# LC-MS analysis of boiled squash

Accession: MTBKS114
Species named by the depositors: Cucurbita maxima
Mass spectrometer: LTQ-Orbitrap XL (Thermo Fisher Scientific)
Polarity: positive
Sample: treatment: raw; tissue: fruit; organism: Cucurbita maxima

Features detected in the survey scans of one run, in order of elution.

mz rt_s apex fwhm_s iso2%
237.112 1087 1.7e5 9 -
724.296 1087 1.3e5 7 -
462.233 1087 9.8e4 9 -
506.223 1087 9.3e4 7 -
319.097 1087 8.6e4 9 -
295.139 1088 4.4e5 9 -
399.165 1088 4.2e5 9 -
434.202 1088 3.7e5 9 -
370.171 1088 2.4e5 9 -
317.120 1088 1.7e5 9 -
439.157 1088 1.4e5 9 -
163.060 1088 1.2e5 12 -
369.227 1088 9.0e4 9 -
333.206 1090 6.7e5 9 -
576.338 1090 1.9e5 9 -
553.262 1090 1.8e5 10 -
531.280 1090 1.6e5 9 -
315.195 1090 1.3e5 9 -
1075.552 1090 8.6e4 9 -
305.211 1090 7.6e4 7 -
225.148 1092 3.0e5 9 -
349.201 1092 2.9e5 9 -
291.156 1092 1.8e5 7 -
564.301 1093 2.5e5 9 -
372.259 1095 3.0e5 9 -
408.180 1095 1.5e5 9 -
344.228 1095 1.3e5 7 -
277.118 1097 1.1e5 9 -
422.166 1097 9.1e4 9 -
490.210 1097 7.6e4 14 -
433.134 1099 2.5e5 7 -
187.133 1099 1.8e5 9 -
367.196 1099 1.5e5 9 -
384.223 1099 1.3e5 7 -
205.143 1099 8.4e4 9 -
412.254 1099 8.3e4 7 -
279.137 1100 2.4e5 9 -
324.195 1100 8.9e4 7 -
149.074 1100 7.6e4 7 -
202.126 1102 3.8e5 1250 -
